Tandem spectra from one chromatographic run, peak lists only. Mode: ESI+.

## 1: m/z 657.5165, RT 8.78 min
# m/e	relative abundance
159.1239	0.048
226.9524	0.060
319.1550	0.075
361.2404	0.063
377.2311	0.070
401.2309	1.000
402.2343	0.337
403.2429	0.113
404.2477	0.052
655.5058	0.066

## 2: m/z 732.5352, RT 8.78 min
# m/e	relative abundance
158.9628	0.143
226.9556	0.118
265.9667	0.109
698.4844	1.000
698.9912	0.760
699.4881	0.837
700.0063	0.129
729.5190	0.126
730.5281	0.137
732.5338	0.188

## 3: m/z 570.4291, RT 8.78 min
# m/e	relative abundance
226.9476	0.848
261.1427	0.680
265.9797	0.560
291.1917	0.584
501.3970	0.680
566.7098	0.480
567.1691	0.496
567.4470	0.608
568.3747	1.000
568.8908	0.616

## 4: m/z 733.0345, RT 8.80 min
# m/e	relative abundance
129.9850	0.093
158.9629	0.118
226.9511	0.146
362.9291	0.065
698.4863	1.000
698.9882	0.906
699.4874	0.317
699.9936	0.174
729.5192	0.147
730.5349	0.098

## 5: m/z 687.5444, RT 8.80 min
# m/e	relative abundance
115.1109	0.223
173.1525	0.313
401.2235	0.226
403.2474	0.315
683.9650	0.444
684.4799	0.275
684.9711	0.226
685.4323	0.833
685.4987	1.000
685.5958	0.231

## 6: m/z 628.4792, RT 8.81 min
# m/e	relative abundance
129.9827	0.304
265.9663	0.263
317.1711	0.290
345.2048	1.000
346.2061	0.384
411.2028	0.268
436.3969	0.299
601.7883	0.272
625.4473	0.304
625.9118	0.379

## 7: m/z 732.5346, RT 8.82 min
# m/e	relative abundance
226.9469	0.142
232.9101	0.049
698.4833	1.000
698.9880	0.655
699.4891	0.445
699.9911	0.157
729.5303	0.099
729.9976	0.046
730.1588	0.047
731.0317	0.104

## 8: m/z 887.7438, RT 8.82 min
# m/e	relative abundance
158.9672	0.361
226.9521	0.718
265.9683	0.365
336.8693	0.286
615.4134	0.315
629.4008	0.348
631.4134	0.834
632.4457	0.303
865.5811	0.303
885.6378	1.000

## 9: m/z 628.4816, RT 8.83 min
# m/e	relative abundance
226.9639	0.371
312.7328	0.335
317.1759	0.529
345.2023	1.000
346.2018	0.441
347.2126	0.677
625.4712	0.535
626.4462	0.500
626.4832	0.406
626.9219	0.335

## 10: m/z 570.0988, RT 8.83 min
# m/e	relative abundance
158.9682	0.346
161.0205	0.241
226.9525	1.000
261.1454	0.350
265.9615	0.270
362.9217	0.346
385.1948	0.262
522.3832	0.317
566.9109	0.291
567.4301	0.236

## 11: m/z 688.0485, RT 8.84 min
# m/e	relative abundance
115.1097	0.239
173.1519	0.311
243.1748	0.210
369.2659	0.263
403.2405	0.401
485.3533	0.218
685.4377	0.669
685.4995	0.675
686.1382	0.601
686.4764	1.000

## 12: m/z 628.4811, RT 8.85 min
# m/e	relative abundance
221.0030	0.504
255.9601	0.489
318.1649	0.695
343.2271	1.000
345.2032	0.916
345.2424	0.519
347.2184	0.580
371.2576	0.618
625.4445	0.604
626.4465	0.580

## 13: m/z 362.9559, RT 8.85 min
# m/e	relative abundance
67.0539	0.201
104.9486	0.153
135.0831	0.143
158.9647	1.000
159.9753	0.182
163.0837	0.149
167.0697	0.153
226.9508	0.279
345.1649	0.179
361.2002	0.153

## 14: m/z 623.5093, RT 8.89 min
# m/e	relative abundance
159.1113	0.204
211.0920	1.000
212.1017	0.332
226.9512	0.185
395.3670	0.409
485.3743	0.157
619.9906	0.155
620.4617	0.185
620.5335	0.207
621.4699	0.165

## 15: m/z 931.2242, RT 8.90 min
# m/e	relative abundance
191.1050	0.351
226.9488	0.312
294.9430	0.321
362.9295	0.359
365.1320	0.286
813.5981	0.299
844.6002	0.372
927.6669	0.312
928.6690	0.880
929.6652	1.000

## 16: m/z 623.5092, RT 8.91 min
# m/e	relative abundance
133.1019	0.109
145.1044	0.075
146.9998	0.075
160.1205	0.091
171.1172	0.108
211.0939	1.000
212.0952	0.217
395.3658	0.260
396.3698	0.113
620.4097	0.090

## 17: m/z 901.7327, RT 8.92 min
# m/e	relative abundance
158.9738	0.558
226.9511	0.923
362.9296	0.462
498.9019	0.553
615.4068	0.391
619.3997	0.401
806.0660	0.446
898.6533	0.411
899.6289	1.000
899.6762	0.786

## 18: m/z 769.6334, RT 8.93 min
# m/e	relative abundance
158.9662	0.318
226.9532	1.000
265.9601	0.265
431.2698	0.283
485.2872	0.413
487.3075	0.406
489.3089	0.290
513.3539	0.297
767.5587	0.322
767.6092	0.463

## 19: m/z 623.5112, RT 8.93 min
# m/e	relative abundance
77.0160	0.114
133.0981	0.182
162.1049	0.116
199.1488	0.112
211.0934	1.000
313.1973	0.112
343.2341	0.132
395.3667	0.217
620.4594	0.118
621.4679	0.141

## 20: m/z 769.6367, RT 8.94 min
# m/e	relative abundance
129.9850	0.368
158.9642	0.404
226.9519	1.000
313.2043	0.336
486.2804	0.336
487.3131	0.512
513.3185	0.596
515.3288	0.284
765.6105	0.320
767.3427	0.304

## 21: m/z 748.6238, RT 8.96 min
# m/e	relative abundance
226.9533	0.470
461.3224	0.367
469.2852	0.464
709.3784	0.572
711.3882	0.620
740.5441	0.343
744.5638	1.000
745.5407	0.440
746.5410	0.994
746.5772	0.572

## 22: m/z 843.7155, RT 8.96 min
# m/e	relative abundance
129.9844	0.326
221.9764	0.415
226.9503	1.000
533.3524	0.321
840.5599	0.570
840.5981	0.337
840.6506	0.358
841.2576	0.441
841.5851	0.814
841.6716	0.389

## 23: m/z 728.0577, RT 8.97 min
# m/e	relative abundance
262.2534	1.000
528.5195	0.474
546.5255	0.616
594.4667	0.509
685.4331	0.483
698.4814	0.922
698.9800	0.789
708.5659	0.522
725.5314	0.668
726.4985	0.853

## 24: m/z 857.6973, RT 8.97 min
# m/e	relative abundance
226.9483	0.268
234.9934	0.272
498.8962	0.321
748.5696	0.272
749.5499	0.268
854.5970	0.357
854.6438	0.678
855.1967	0.281
855.6075	1.000
855.6564	0.705

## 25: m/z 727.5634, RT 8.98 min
# m/e	relative abundance
262.2536	1.000
593.4521	0.411
685.4305	0.649
698.4850	0.539
705.8217	0.489
723.5781	0.596
724.8277	0.511
725.1673	0.762
725.5046	0.929
725.5735	0.390

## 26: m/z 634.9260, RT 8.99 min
# m/e	relative abundance
158.9637	0.221
226.9499	1.000
265.9589	0.110
294.9373	0.107
362.9269	0.155
430.9138	0.103
430.9441	0.098
609.7484	0.149
632.4910	0.145
633.4031	0.122

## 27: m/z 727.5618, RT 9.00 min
# m/e	relative abundance
685.4271	0.411
686.4338	0.470
705.8169	0.490
723.5750	0.975
723.9995	0.435
724.5806	0.871
724.8241	0.658
725.1726	1.000
725.5179	0.728
725.5690	0.435

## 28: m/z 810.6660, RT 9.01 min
# m/e	relative abundance
104.9912	0.526
139.8670	0.500
158.9660	0.526
218.1472	0.483
226.9537	0.755
265.9613	1.000
471.3082	0.483
704.5034	0.543
807.0489	0.593
808.5693	0.492

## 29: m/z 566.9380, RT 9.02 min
# m/e	relative abundance
158.9607	0.768
197.9701	0.117
211.0830	0.122
226.9511	1.000
265.9729	0.132
294.9386	0.192
340.2863	0.127
362.9240	0.327
563.4329	0.574
564.4198	0.227

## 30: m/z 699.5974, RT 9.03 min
# m/e	relative abundance
152.1185	0.186
158.9615	1.000
226.9527	0.722
261.1400	0.203
311.2962	0.217
361.2328	0.231
362.9260	0.261
401.2187	0.244
417.2252	0.332
697.5233	0.420

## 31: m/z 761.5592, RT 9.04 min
# m/e	relative abundance
719.6438	0.133
727.5095	1.000
728.0055	0.710
728.5099	0.554
728.9902	0.180
729.0258	0.202
757.5665	0.144
758.5679	0.437
759.5565	0.268
761.5655	0.346

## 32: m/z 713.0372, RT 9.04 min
# m/e	relative abundance
173.1499	0.821
226.9529	0.650
265.9707	1.000
429.2633	0.935
431.2769	0.708
440.9420	0.870
542.4107	0.545
709.5516	0.553
711.0069	0.976
711.4924	0.911

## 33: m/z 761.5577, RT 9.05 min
# m/e	relative abundance
226.9515	0.204
608.7516	0.130
727.5095	1.000
728.0082	0.533
728.5060	0.501
729.0018	0.160
757.5308	0.124
757.5705	0.216
758.5886	0.126
759.5472	0.156

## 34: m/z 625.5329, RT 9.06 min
# m/e	relative abundance
242.3024	0.747
327.2174	0.578
331.1790	0.687
341.4003	0.771
342.3600	0.639
343.2210	0.603
373.2296	1.000
623.4802	0.735
623.5017	0.855
623.5127	0.964

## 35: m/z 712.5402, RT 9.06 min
# m/e	relative abundance
173.1486	0.800
265.9614	0.647
347.1827	0.572
366.1877	0.591
402.2226	0.714
431.2806	0.752
445.3147	0.857
543.3914	0.581
709.5295	1.000
709.5897	0.619

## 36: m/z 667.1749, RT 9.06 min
# m/e	relative abundance
158.9695	0.121
197.9724	0.179
226.9518	1.000
265.9572	0.125
311.2940	0.142
389.2234	0.121
466.8934	0.121
663.4764	0.134
664.5067	0.200
665.4894	0.189

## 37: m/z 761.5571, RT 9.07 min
# m/e	relative abundance
216.9250	0.065
226.9498	0.122
727.5092	1.000
728.0096	0.862
728.5073	0.484
729.0134	0.170
757.5844	0.081
758.5523	0.095
759.5696	0.087
761.5579	0.111

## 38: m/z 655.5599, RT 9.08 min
# m/e	relative abundance
86.8894	0.619
226.9489	1.000
247.0651	0.619
267.1712	0.684
371.2313	0.815
403.2416	0.674
410.2079	0.554
587.4697	0.576
629.1080	0.630
653.5012	0.587

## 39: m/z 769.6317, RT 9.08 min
# m/e	relative abundance
158.9652	0.172
226.9527	1.000
362.9336	0.187
430.9121	0.145
484.2691	0.147
485.2860	0.286
486.2894	0.145
487.2996	0.292
767.5490	0.345
768.0104	0.156

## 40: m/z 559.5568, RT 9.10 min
# m/e	relative abundance
144.9503	0.860
209.0775	0.920
233.1181	0.740
263.1686	0.740
264.2633	0.760
273.1753	1.000
279.1100	0.760
307.1911	0.720
405.9335	0.700
442.0023	0.880

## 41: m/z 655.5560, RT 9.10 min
# m/e	relative abundance
197.9748	0.429
294.9428	0.429
295.0965	0.444
345.2045	1.000
349.2112	0.476
359.2191	0.627
375.2318	0.834
402.2346	0.516
653.1492	0.484
653.5104	0.548

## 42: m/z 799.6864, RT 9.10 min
# m/e	relative abundance
129.9859	0.522
226.9549	0.745
660.4880	0.421
727.5268	0.471
728.0153	0.899
728.5024	0.440
759.6780	0.421
796.5785	0.440
797.5547	0.644
797.6135	1.000

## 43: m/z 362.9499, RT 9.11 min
# m/e	relative abundance
90.9786	0.471
105.0343	0.403
135.0808	0.428
158.9633	0.815
182.8957	0.437
226.9511	1.000
227.0840	0.428
244.1223	0.471
277.1600	0.445
361.2285	0.773

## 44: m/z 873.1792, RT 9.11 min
# m/e	relative abundance
226.9547	1.000
265.9698	0.375
365.1372	0.520
401.9393	0.384
537.9036	0.398
559.5178	0.470
869.6525	0.873
869.6616	0.760
870.6739	0.683
871.6548	0.733

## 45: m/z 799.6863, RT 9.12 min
# m/e	relative abundance
226.9523	0.479
513.3173	0.258
513.3489	0.266
545.3552	0.255
547.3821	0.308
559.4373	0.289
727.5172	0.232
728.0042	1.000
728.5026	0.517
796.5921	0.312

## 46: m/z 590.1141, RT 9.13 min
# m/e	relative abundance
209.0716	0.762
297.1803	0.714
303.1993	0.988
320.8592	0.619
501.3070	0.583
521.4189	0.667
587.4562	0.905
587.5396	0.714
588.4332	0.714
588.5341	1.000

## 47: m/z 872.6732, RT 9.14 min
# m/e	relative abundance
226.9511	1.000
265.9596	0.261
430.9152	0.389
498.8968	0.350
537.9186	0.288
566.8848	0.255
869.6387	0.549
869.6727	0.507
870.6299	0.276
870.6889	0.300

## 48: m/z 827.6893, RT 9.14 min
# m/e	relative abundance
158.9626	1.000
197.9758	0.621
226.9530	0.817
546.3638	0.431
548.3923	0.431
570.3488	0.672
573.3318	0.591
619.8988	0.416
689.9825	0.781
825.6319	0.759

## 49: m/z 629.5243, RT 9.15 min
# m/e	relative abundance
226.9512	0.392
251.1629	0.339
315.1602	0.649
317.1714	1.000
345.2013	0.439
347.2147	0.661
413.3144	0.345
559.4401	0.333
626.4903	0.474
627.5039	0.404

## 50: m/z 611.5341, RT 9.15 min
# m/e	relative abundance
330.1801	0.389
359.2158	0.374
379.0067	0.338
551.4934	0.381
608.4507	0.439
609.4091	0.871
609.4771	0.684
609.5144	1.000
609.7022	0.353
609.7513	0.720

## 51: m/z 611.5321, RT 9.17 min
# m/e	relative abundance
49.9252	0.361
149.1364	0.340
165.1295	0.417
252.8837	0.417
562.3672	0.389
589.4009	0.799
589.7394	0.715
607.9119	0.347
609.4158	0.382
609.4896	1.000

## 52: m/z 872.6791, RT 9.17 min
# m/e	relative abundance
226.9495	0.809
265.9662	0.457
362.9236	0.519
409.1653	0.451
430.9085	0.938
469.9314	0.475
470.9415	0.408
566.8819	0.556
869.6409	1.000
870.6315	0.408

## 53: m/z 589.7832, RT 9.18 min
# m/e	relative abundance
129.9886	0.932
183.0975	0.898
226.9462	1.000
226.9702	0.813
265.0366	0.915
267.1678	0.847
309.3279	0.847
317.9312	0.949
587.4450	0.881
587.9373	0.864

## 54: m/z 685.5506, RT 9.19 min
# m/e	relative abundance
72.0788	0.054
158.9659	0.074
361.2369	0.049
401.2287	1.000
402.2337	0.255
429.2662	0.082
681.5312	0.057
682.5247	0.097
682.6110	0.050
683.5329	0.125

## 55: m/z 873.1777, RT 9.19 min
# m/e	relative abundance
158.9709	0.374
226.9511	0.936
265.9603	0.589
362.9287	0.479
401.9293	0.679
869.6591	0.763
870.6040	0.421
870.6692	1.000
871.0151	0.389
871.6704	0.821

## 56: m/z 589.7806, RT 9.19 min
# m/e	relative abundance
129.9952	0.524
197.9750	0.962
265.9585	0.495
275.1561	0.591
319.0159	0.495
320.8742	0.486
386.2150	0.486
498.0675	0.524
587.4552	0.771
587.5538	1.000

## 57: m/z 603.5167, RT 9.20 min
# m/e	relative abundance
129.9846	0.414
158.9633	0.449
209.1238	0.234
226.9464	0.305
265.9620	0.266
266.9828	0.238
305.1872	0.211
345.2456	0.301
347.2174	1.000
348.2220	0.281

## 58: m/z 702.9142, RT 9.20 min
# m/e	relative abundance
129.9852	0.498
158.9655	0.366
181.0397	0.223
226.9525	1.000
347.2214	0.472
365.1585	0.330
417.2174	0.286
445.2867	0.245
463.3763	0.220
699.4977	0.271

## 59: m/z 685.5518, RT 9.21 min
# m/e	relative abundance
265.9625	0.070
375.2422	0.077
377.2285	0.099
389.2313	0.069
399.2109	0.075
401.2320	1.000
402.2346	0.293
403.2432	0.136
682.5205	0.069
683.5416	0.090

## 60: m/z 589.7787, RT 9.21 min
# m/e	relative abundance
175.0353	0.616
254.1694	0.581
331.2231	0.628
469.9315	0.581
521.4203	0.860
522.4210	0.919
549.4293	0.605
587.4091	0.732
587.4612	0.883
587.5475	1.000

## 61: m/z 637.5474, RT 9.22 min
# m/e	relative abundance
158.9640	0.506
226.9525	1.000
283.2652	0.209
365.1340	0.209
383.2272	0.142
430.9114	0.142
589.7328	0.168
618.5836	0.145
634.5022	0.239
635.5107	0.583

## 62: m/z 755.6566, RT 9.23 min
# m/e	relative abundance
129.9861	0.551
331.1692	0.567
439.1891	0.551
445.2594	0.733
469.2910	0.788
539.7560	0.559
712.3932	0.575
752.5612	0.512
753.0410	0.654
753.5203	1.000

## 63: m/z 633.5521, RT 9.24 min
# m/e	relative abundance
158.9652	0.345
226.9535	1.000
317.1743	0.220
318.1720	0.186
337.1058	0.166
347.2179	0.175
362.9331	0.337
430.9152	0.378
630.4619	0.181
631.4907	0.521

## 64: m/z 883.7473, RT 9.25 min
# m/e	relative abundance
200.9526	0.850
304.9868	0.760
430.9145	0.680
463.3073	1.000
631.4286	0.670
659.4818	0.670
865.6231	0.660
879.6037	0.760
880.7188	0.700
881.6611	0.860

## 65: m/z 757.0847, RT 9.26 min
# m/e	relative abundance
226.9519	0.271
265.9621	0.206
727.0201	0.177
727.4998	0.288
728.0109	0.357
748.7291	0.175
753.5650	0.180
753.6171	0.266
754.5530	0.162
755.5302	1.000

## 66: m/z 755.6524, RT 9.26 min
# m/e	relative abundance
158.9648	0.490
201.1719	0.551
226.9497	1.000
410.2643	0.490
501.2852	0.517
704.9388	0.395
711.3808	0.544
721.5079	0.429
753.0518	0.715
753.5450	0.619

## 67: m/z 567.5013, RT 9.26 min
# m/e	relative abundance
90.9793	0.300
129.9852	0.138
158.9646	0.206
226.9503	1.000
227.9600	0.135
268.1635	0.165
294.9328	0.129
429.3311	0.135
564.9075	0.159
565.4798	0.197

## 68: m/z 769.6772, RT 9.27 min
# m/e	relative abundance
226.9510	1.000
226.9943	0.375
265.9708	0.209
362.9274	0.749
430.9090	0.522
498.9071	0.316
511.9245	0.265
766.5234	0.269
766.5656	0.351
767.5692	0.472

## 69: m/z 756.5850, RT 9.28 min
# m/e	relative abundance
158.9619	0.686
226.9559	1.000
362.9245	0.562
412.3733	0.620
469.9312	0.802
738.5013	0.538
753.5917	0.852
754.0147	0.637
754.5081	0.628
754.5819	0.637

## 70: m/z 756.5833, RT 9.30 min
# m/e	relative abundance
158.9642	0.672
226.9507	1.000
265.9648	0.457
362.9374	0.426
365.1389	0.477
430.9162	0.641
752.5423	0.534
753.0292	0.431
753.2548	0.528
754.5543	0.492

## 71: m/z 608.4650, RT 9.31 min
# m/e	relative abundance
105.0730	0.603
129.9874	0.976
153.9884	0.591
157.8045	0.699
281.1770	0.615
348.2263	1.000
587.4117	0.603
589.4044	0.603
605.4541	0.844
606.5886	0.615

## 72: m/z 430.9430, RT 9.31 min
# m/e	relative abundance
158.9641	0.428
184.9129	0.139
197.9888	0.139
226.9533	1.000
346.2003	0.128
349.1592	0.120
364.1012	0.125
387.2274	0.136
428.3460	0.136
429.3173	0.191

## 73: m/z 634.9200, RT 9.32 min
# m/e	relative abundance
70.9754	0.116
158.9638	0.230
226.9523	1.000
265.9633	0.148
294.9358	0.233
362.9279	0.213
590.4036	0.098
614.4995	0.126
631.4838	0.181
632.4969	0.273

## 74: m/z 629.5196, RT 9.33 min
# m/e	relative abundance
191.1053	0.071
317.1731	1.000
318.1733	0.150
319.1795	0.106
320.1730	0.070
348.2177	0.100
476.2641	0.067
626.4133	0.097
626.5095	0.089
627.5225	0.103

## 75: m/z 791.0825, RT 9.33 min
# m/e	relative abundance
226.9509	0.156
265.9659	0.135
304.9721	0.102
756.5302	1.000
757.0312	0.571
757.5297	0.342
758.0380	0.136
788.5702	0.126
789.2028	0.114
789.5786	0.232

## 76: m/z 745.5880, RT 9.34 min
# m/e	relative abundance
197.9743	0.195
214.1522	0.304
226.9532	0.363
265.9616	0.192
710.4784	0.197
741.5132	0.184
741.5742	0.232
742.5343	0.203
743.5389	1.000
743.6348	0.272

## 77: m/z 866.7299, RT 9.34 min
# m/e	relative abundance
158.9643	1.000
226.9536	0.858
362.9224	0.461
379.9180	0.511
583.4529	0.575
611.3941	0.468
613.4087	0.553
835.5806	0.575
863.6295	0.851
865.1007	0.943

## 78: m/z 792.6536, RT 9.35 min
# m/e	relative abundance
158.9647	0.073
226.9537	0.094
756.5319	1.000
756.9245	0.078
757.0274	0.925
757.5340	0.300
758.0378	0.205
758.5469	0.071
789.5692	0.083
789.6098	0.092

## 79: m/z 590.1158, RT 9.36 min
# m/e	relative abundance
275.1645	1.000
340.9739	0.368
521.4163	0.482
560.3936	0.506
565.3913	0.349
587.4008	0.410
587.4688	0.711
588.4390	0.687
588.4653	0.380
588.5542	0.723

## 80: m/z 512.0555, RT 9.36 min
# m/e	relative abundance
90.9755	1.000
203.1029	0.678
226.9415	0.763
242.9309	0.796
299.1725	0.763
403.0464	0.678
443.3585	0.695
483.9453	0.678
494.4880	0.780
510.3062	0.796

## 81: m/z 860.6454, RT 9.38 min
# m/e	relative abundance
158.9666	0.136
226.9523	0.212
430.9023	0.141
792.5994	1.000
793.5985	0.756
793.7069	0.134
794.6046	0.177
857.6747	0.260
858.6612	0.184
860.6446	0.351

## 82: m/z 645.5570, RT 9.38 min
# m/e	relative abundance
91.0551	0.102
123.0364	0.087
223.1310	0.090
226.9485	0.100
361.2355	1.000
362.2396	0.234
363.2379	0.105
363.2505	0.095
608.9274	0.100
643.4526	0.139

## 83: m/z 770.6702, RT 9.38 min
# m/e	relative abundance
158.9676	0.289
226.9508	0.995
250.2535	0.217
262.2492	1.000
280.2624	0.243
362.9258	0.451
365.1251	0.289
429.2775	0.200
489.3218	0.219
572.5367	0.292

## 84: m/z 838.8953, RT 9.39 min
# m/e	relative abundance
158.9654	0.376
226.9520	1.000
362.9286	0.385
430.9115	0.166
433.3428	0.330
451.3380	0.160
581.4080	0.164
756.5240	0.389
757.5244	0.229
834.5829	0.176

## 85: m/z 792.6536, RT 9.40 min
# m/e	relative abundance
217.0775	0.086
226.9531	0.093
482.3250	0.083
756.5281	1.000
757.0289	0.924
757.5339	0.714
758.0331	0.377
758.5446	0.092
790.3013	0.082
790.5590	0.091

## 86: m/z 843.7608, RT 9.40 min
# m/e	relative abundance
226.9494	0.161
265.9657	0.184
433.3441	1.000
434.3482	0.376
435.3459	0.120
757.0257	0.181
757.5250	0.143
839.6573	0.191
840.6687	0.219
841.6548	0.205

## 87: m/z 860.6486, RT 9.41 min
# m/e	relative abundance
158.9647	0.317
226.9512	0.347
317.9196	0.160
600.4173	0.151
601.3995	0.160
792.5983	1.000
793.5974	0.469
794.5981	0.166
857.6663	0.448
858.6731	0.380

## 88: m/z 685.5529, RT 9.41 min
# m/e	relative abundance
361.2335	0.224
375.2116	0.099
377.2300	0.102
401.2311	1.000
402.2362	0.383
403.2506	0.150
431.2824	0.102
682.5636	0.150
683.5084	0.147
683.5594	0.101

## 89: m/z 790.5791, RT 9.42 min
# m/e	relative abundance
129.9852	0.060
226.9524	0.086
430.9179	0.059
756.5292	1.000
757.0308	0.670
757.5347	0.446
758.0350	0.142
758.1013	0.052
787.5804	0.116
788.0843	0.082

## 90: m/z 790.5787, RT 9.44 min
# m/e	relative abundance
226.9532	0.055
362.9334	0.057
430.9114	0.065
756.5283	1.000
756.7814	0.059
757.0273	0.779
757.5261	0.254
758.0339	0.190
758.5371	0.078
788.5505	0.070

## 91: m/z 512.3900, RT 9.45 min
# m/e	relative abundance
128.9713	0.691
158.9606	0.593
181.0822	0.519
225.0537	0.445
226.9580	1.000
243.1227	0.531
331.2180	0.642
441.1747	0.445
469.3454	0.852
470.3705	0.926

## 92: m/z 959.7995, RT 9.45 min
# m/e	relative abundance
158.9647	0.450
169.9268	0.403
226.9494	1.000
265.9548	0.398
362.9203	0.508
363.2132	0.367
430.9164	0.555
873.6389	0.450
956.7206	0.361
957.7363	0.466

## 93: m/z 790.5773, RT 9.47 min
# m/e	relative abundance
226.9505	0.092
265.9649	0.060
430.9077	0.061
756.5276	1.000
757.0312	0.695
757.5344	0.414
758.0319	0.195
787.5970	0.063
787.8280	0.059
788.5738	0.063

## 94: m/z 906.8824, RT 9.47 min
# m/e	relative abundance
226.9516	1.000
362.9286	0.665
430.9137	0.911
498.9021	0.393
566.8909	0.487
634.8721	0.437
702.8633	0.355
872.6140	0.386
873.1171	0.414
904.6735	0.348

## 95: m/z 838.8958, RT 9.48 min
# m/e	relative abundance
226.9517	1.000
294.9384	0.459
362.9291	0.829
430.9154	0.417
498.8961	0.347
566.8928	0.403
702.8640	0.256
757.0124	0.245
835.5777	0.265
836.5737	0.450

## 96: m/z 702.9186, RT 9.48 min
# m/e	relative abundance
158.9641	0.108
226.9518	1.000
294.9400	0.109
362.9250	0.558
365.1291	0.074
430.9139	0.350
431.9135	0.071
498.9044	0.074
699.4775	0.148
700.9684	0.075

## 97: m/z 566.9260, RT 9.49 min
# m/e	relative abundance
158.9647	0.694
212.0996	0.142
226.9521	1.000
228.9525	0.153
265.9609	0.142
282.2894	0.164
310.3165	0.439
322.8656	0.142
512.3534	0.164
565.3936	0.246

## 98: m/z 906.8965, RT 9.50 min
# m/e	relative abundance
158.9648	0.404
226.9531	1.000
265.9588	0.102
294.9448	0.121
362.9218	0.241
430.9136	0.279
611.0116	0.073
872.6291	0.152
873.1147	0.156
873.6247	0.163

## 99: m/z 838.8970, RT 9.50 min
# m/e	relative abundance
158.9635	0.591
226.9520	1.000
362.9253	0.414
430.9143	0.259
498.9068	0.181
684.9630	0.104
758.0264	0.094
771.5453	0.097
835.0862	0.097
836.5872	0.097

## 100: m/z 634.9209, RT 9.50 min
# m/e	relative abundance
90.9792	0.093
112.9684	0.093
158.9652	0.418
226.9532	1.000
227.9562	0.138
267.2337	0.083
294.9456	0.146
311.2967	0.087
589.7343	0.088
601.4299	0.085

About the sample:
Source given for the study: LapTop
Mass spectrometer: maXis
Study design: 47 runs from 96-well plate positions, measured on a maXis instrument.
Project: LapTop v2
Accession: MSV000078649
